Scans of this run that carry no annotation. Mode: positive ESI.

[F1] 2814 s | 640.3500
311.356 <91>
312.266 <86>
313.337 <22>
388.266 <11>
433.160 <18>
434.089 <29>
583.180 <45>
584.281 <74>
622.556 <27>
623.340 <100>

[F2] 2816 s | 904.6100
341.209 <12>
603.617 <20>
604.529 <17>
605.620 <61>
607.812 <11>
635.408 <9>
669.352 <9>
749.823 <9>
886.785 <11>
887.743 <100>

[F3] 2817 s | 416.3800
269.251 <6>
279.142 <5>
305.070 <5>
361.077 <20>
369.695 <3>
371.270 <100>
398.414 <6>
399.320 <5>
400.387 <69>

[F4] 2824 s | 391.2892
71.078 <14>
113.110 <30>
148.981 <100>
167.027 <21>
233.095 <3>
261.054 <22>
279.147 <90>

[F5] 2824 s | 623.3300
147.118 <3>
148.122 <2>
245.000 <2>
295.113 <2>
377.096 <2>
378.099 <3>
433.159 <12>
434.162 <20>
435.165 <10>
623.324 <100>

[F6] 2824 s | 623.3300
377.089 <11>
378.087 <12>
417.167 <47>
433.169 <68>
434.161 <100>
435.150 <24>
510.220 <27>
511.205 <26>
566.277 <34>
567.273 <57>

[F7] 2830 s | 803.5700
182.157 <4>
203.133 <7>
204.164 <6>
219.093 <84>
220.087 <77>
221.109 <23>
413.257 <100>
730.484 <19>
785.840 <14>
786.504 <41>

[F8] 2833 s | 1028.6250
270.734 <63>
653.705 <82>
732.719 <100>
743.459 <80>
779.148 <73>
801.387 <69>
865.638 <64>
969.568 <83>
995.141 <77>
1011.102 <78>

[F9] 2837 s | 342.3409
80.911 <4>
110.097 <4>
152.190 <4>
179.197 <6>
255.299 <5>
286.322 <40>
314.330 <7>
324.340 <21>
325.283 <100>
332.691 <4>

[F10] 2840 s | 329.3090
98.985 <100>
116.969 <8>
174.994 <5>
195.038 <15>
268.266 <16>

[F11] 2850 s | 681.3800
323.143 <5>
397.139 <5>
566.342 <7>
616.331 <5>
621.622 <38>
622.382 <100>
625.503 <6>
663.528 <7>
664.375 <7>
673.158 <4>

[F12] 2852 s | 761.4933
184.046 <10>
203.135 <9>
219.158 <100>
520.239 <4>
576.227 <4>
632.369 <8>
688.438 <17>
716.579 <4>
743.688 <7>
744.556 <17>

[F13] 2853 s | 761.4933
184.105 <7>
203.136 <6>
219.095 <100>
576.240 <4>
632.246 <8>
688.356 <14>
716.472 <3>
743.695 <6>
744.547 <15>

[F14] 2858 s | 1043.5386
465.369 <3>
517.467 <3>
752.488 <5>
802.322 <41>
858.250 <100>
859.447 <5>
894.657 <3>
914.202 <69>
998.817 <3>
1038.229 <4>

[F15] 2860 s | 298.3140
130.097 <19>
185.141 <17>
214.268 <14>
228.194 <24>
239.283 <12>
253.306 <59>
256.189 <30>
262.254 <18>
263.247 <36>
280.196 <100>

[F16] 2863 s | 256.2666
109.091 <13>
185.236 <15>
186.166 <11>
199.136 <14>
220.154 <14>
221.211 <17>
224.203 <11>
228.188 <12>
238.196 <100>
239.172 <33>

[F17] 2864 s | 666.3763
223.054 <3>
271.209 <6>
279.117 <9>
335.181 <11>
433.159 <5>
453.127 <6>
509.190 <39>
565.254 <16>
621.317 <100>

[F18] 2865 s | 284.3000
138.133 <9>
156.189 <7>
158.200 <12>
171.203 <14>
213.155 <7>
228.203 <17>
248.258 <13>
249.235 <100>
256.304 <13>
266.291 <43>

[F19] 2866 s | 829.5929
203.075 <12>
219.134 <100>
559.770 <5>
566.293 <4>
571.614 <5>
572.616 <5>
573.556 <21>
574.487 <5>
784.533 <7>
811.779 <6>

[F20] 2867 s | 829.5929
203.172 <7>
219.135 <100>
546.532 <5>
548.539 <5>
559.663 <4>
572.548 <12>
573.581 <22>
587.579 <6>
619.933 <4>
812.702 <5>

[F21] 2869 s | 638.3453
337.032 <3>
376.750 <3>
393.091 <10>
394.094 <8>
525.184 <10>
526.189 <24>
565.245 <4>
581.249 <13>
582.253 <100>

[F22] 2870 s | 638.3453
581.266 <11>
582.267 <68>
583.323 <4>
621.337 <100>

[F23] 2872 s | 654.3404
117.011 <100>
147.022 <14>
311.298 <89>
353.191 <20>
354.193 <14>
359.033 <16>
361.100 <22>
362.101 <22>
417.163 <27>
418.166 <28>

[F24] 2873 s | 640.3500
331.135 <8>
387.194 <11>
388.198 <21>
433.159 <19>
434.162 <30>
527.192 <9>
528.196 <14>
583.256 <30>
584.259 <100>
621.314 <6>

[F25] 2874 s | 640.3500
388.293 <4>
433.180 <14>
434.175 <20>
534.517 <4>
582.178 <4>
583.312 <16>
584.278 <62>
585.294 <5>
622.560 <21>
623.359 <100>

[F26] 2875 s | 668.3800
279.118 <4>
280.121 <4>
336.184 <5>
337.187 <4>
510.195 <16>
511.197 <24>
566.258 <5>
567.260 <13>
622.321 <13>
623.324 <100>

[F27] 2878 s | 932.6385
291.092 <3>
312.302 <15>
621.325 <100>
661.626 <6>
847.392 <5>
886.521 <4>
887.469 <33>
915.652 <9>

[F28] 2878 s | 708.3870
184.076 <30>
335.179 <10>
495.274 <27>
509.191 <40>
551.334 <60>
565.251 <12>
607.397 <43>
621.316 <100>
663.458 <8>
667.244 <17>

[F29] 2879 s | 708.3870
607.450 <5>
621.336 <100>
663.470 <73>
664.566 <3>
667.371 <19>

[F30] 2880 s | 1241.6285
389.291 <9>
426.297 <9>
621.361 <100>
780.451 <25>
934.124 <17>
935.444 <8>
1082.026 <17>
1156.666 <15>
1188.318 <20>
1212.596 <16>

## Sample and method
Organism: Mus musculus
Instrument: LTQ Orbitrap Velos
Study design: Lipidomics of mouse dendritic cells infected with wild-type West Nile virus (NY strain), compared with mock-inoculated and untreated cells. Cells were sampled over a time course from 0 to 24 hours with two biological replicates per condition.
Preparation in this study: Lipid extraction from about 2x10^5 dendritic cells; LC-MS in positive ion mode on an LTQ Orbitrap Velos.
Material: dendritic cells
Method: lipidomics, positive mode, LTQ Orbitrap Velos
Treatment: mock inoculum
Time: 24 h
Project: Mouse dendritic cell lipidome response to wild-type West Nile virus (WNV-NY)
